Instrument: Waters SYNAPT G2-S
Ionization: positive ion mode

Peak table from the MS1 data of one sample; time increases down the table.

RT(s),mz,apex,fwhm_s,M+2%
604,404.091,5.5e2,21,-
604,228.102,4.5e2,12,-
604,532.236,4.2e2,11,-
605,355.364,4.4e2,15,-
605,361.120,4.0e2,16,-
606,470.129,4.3e2,20,-
606,291.082,3.5e2,15,-
606,180.061,3.1e2,14,-
606,329.105,2.8e2,7,-
606,455.138,2.8e2,47,-
607,460.471,3.7e2,46,-
607,516.534,3.6e2,17,-
607,213.069,3.4e2,20,-
607,603.270,3.4e2,37,-
607,349.324,3.3e2,25,-
608,261.073,6.6e2,35,-
608,259.057,5.3e2,16,-
608,332.108,5.2e2,12,-
608,338.158,5.2e2,18,-
608,403.146,5.0e2,13,-
608,401.210,4.5e2,38,-
608,333.053,3.2e2,12,-
608,364.137,3.1e2,22,-
608,305.111,2.9e2,26,-
608,577.245,2.9e2,32,-
609,528.508,3.2e2,8,-
609,404.204,3.1e2,21,-
610,454.154,5.4e2,15,-
610,528.191,5.4e2,13,-
610,389.390,4.8e2,18,-
610,544.162,4.6e2,21,-
610,328.352,3.6e2,40,-
610,430.084,3.2e2,8,-
611,316.084,5.7e2,18,-
611,762.199,5.6e2,11,-
611,371.119,4.9e2,18,-
611,303.082,4.9e2,9,-
611,332.055,4.0e2,30,-
611,387.090,4.0e2,25,-
611,530.521,3.6e2,34,-
611,222.070,3.4e2,14,-
611,800.239,3.1e2,12,-
611,479.207,3.0e2,25,-
612,332.182,4.3e2,14,-
613,352.122,6.5e2,15,-
613,501.190,5.7e2,26,-
613,701.305,3.8e2,44,-
613,343.127,2.8e2,9,-
613,309.144,2.8e2,20,-
615,651.561,6.2e2,8,-
615,122.059,4.1e2,11,-
615,417.161,3.7e2,41,-
615,572.226,3.4e2,27,-
615,260.090,3.0e2,26,-
615,374.336,2.9e2,34,-
618,247.036,3.0e2,42,-
618,196.875,2.8e2,20,-
619,744.550,3.2e2,31,-
619,378.189,3.0e2,25,-
619,225.092,2.9e2,15,-
620,448.128,3.5e2,39,-
620,305.060,3.3e2,14,-
620,536.162,3.1e2,7,-
621,532.237,3.1e2,7,-
622,630.272,3.4e2,21,-
623,778.641,5.4e2,33,-
623,319.128,3.0e2,21,-
623,705.602,3.0e2,25,-
623,538.156,2.8e2,16,-
624,276.100,3.1e2,7,-
625,186.103,3.1e2,28,-
626,487.494,5.4e2,15,-
626,348.081,3.9e2,38,-
626,708.591,3.3e2,8,-
628,199.104,3.8e2,31,-
628,332.303,3.2e2,17,-
628,479.208,3.2e2,12,-
628,361.115,3.1e2,12,-
628,181.168,3.1e2,32,-
628,799.232,3.0e2,6,-
628,163.073,2.9e2,44,-
631,600.458,5.1e2,42,-
631,501.195,4.7e2,6,-
631,512.409,4.3e2,25,-
631,599.226,3.6e2,10,-
631,644.484,3.0e2,21,-
631,444.170,3.0e2,11,-
631,319.130,2.9e2,8,-
631,724.647,2.8e2,7,-
632,488.138,4.8e2,8,-
632,332.184,4.1e2,28,-
632,155.068,3.8e2,9,-
632,516.533,3.7e2,20,-
632,544.158,2.8e2,6,-
632,209.167,2.8e2,10,-
633,706.325,3.9e2,14,-
633,526.423,3.8e2,25,-
633,343.292,3.6e2,21,-
633,359.235,3.2e2,37,-
633,361.066,3.1e2,42,-
633,677.570,3.1e2,33,-
634,116.069,4.8e2,14,-
634,268.260,3.6e2,22,-
634,303.102,3.3e2,14,-
634,572.223,2.9e2,15,-
635,180.100,6.4e2,7,-
635,337.138,5.1e2,20,-
635,708.584,3.5e2,8,-
635,557.215,3.2e2,10,-
635,389.111,3.0e2,8,-
635,401.135,2.9e2,8,-
636,544.161,4.8e2,33,-
636,311.129,4.5e2,51,-
636,335.136,3.9e2,14,-
636,296.291,3.8e2,18,-
636,277.067,3.3e2,17,-
636,407.329,3.2e2,11,-
636,614.479,3.0e2,13,-
636,415.029,3.0e2,41,-
636,712.597,2.9e2,23,-
637,303.062,5.6e2,11,-
637,792.659,4.2e2,65,-
638,190.105,5.7e2,26,-
638,651.564,4.5e2,6,-
638,408.178,4.5e2,11,-
638,779.647,3.9e2,25,-
638,479.213,3.4e2,14,-
638,318.092,3.3e2,16,-
639,799.238,2.9e2,19,-
640,253.115,3.0e2,20,-
640,356.065,2.8e2,11,-
641,194.151,6.3e2,45,-
641,354.279,4.3e2,9,-
641,166.083,3.7e2,71,-
641,528.504,3.3e2,18,-
641,172.040,3.1e2,20,-
641,422.465,2.8e2,8,-
642,723.641,5.1e2,14,-
642,282.089,3.9e2,29,-
642,707.588,3.1e2,10,-
643,488.198,3.8e2,83,-
643,332.302,3.8e2,23,-
643,674.305,3.6e2,33,-
643,349.325,2.8e2,17,-
644,208.093,4.4e2,27,-
644,364.137,3.7e2,35,-
644,305.060,3.6e2,16,-
644,286.071,3.0e2,10,-
645,252.121,3.8e2,8,-
645,402.402,2.8e2,16,-
645,461.197,2.8e2,34,-
645,745.344,2.7e2,50,-
647,294.069,6.4e2,23,-
647,127.073,5.0e2,8,-
647,468.381,4.5e2,12,-
647,772.347,3.9e2,27,-
647,429.233,3.8e2,20,-
647,416.106,3.7e2,31,-
647,559.237,3.7e2,10,-
647,196.875,3.3e2,50,-
647,448.132,3.2e2,8,-
647,373.067,3.1e2,17,-
647,409.176,3.0e2,13,-
647,815.597,2.8e2,21,-
647,349.131,2.8e2,18,-
648,291.083,5.5e2,14,-
648,550.245,3.8e2,17,-
648,413.259,3.5e2,46,-
648,317.079,2.8e2,13,-
648,399.352,2.7e2,22,-
649,482.397,3.3e2,31,-
649,365.105,3.0e2,16,-
650,303.083,4.7e2,43,-
650,707.582,4.4e2,42,-
650,329.099,4.2e2,13,-
650,843.377,3.1e2,7,-
651,762.216,6.4e2,11,-
651,556.431,5.3e2,48,-
651,739.622,4.6e2,7,-
651,763.202,4.1e2,40,-
651,199.105,3.2e2,56,-
652,316.077,5.2e2,10,-
652,311.162,3.0e2,9,-
652,630.269,2.8e2,10,-
653,652.558,5.3e2,13,-
653,393.246,4.8e2,4,-
653,286.067,4.6e2,29,-
653,693.594,4.5e2,22,-
653,158.948,4.1e2,20,-
653,836.214,3.9e2,7,-
653,572.222,3.5e2,17,-
653,273.073,3.5e2,33,-
653,506.270,3.5e2,25,-
653,744.551,3.4e2,18,-
653,236.087,2.9e2,7,-
654,536.156,5.7e2,41,-
654,613.175,4.6e2,32,-
654,401.211,4.3e2,5,-
654,258.076,3.8e2,23,-
654,332.350,3.5e2,5,-
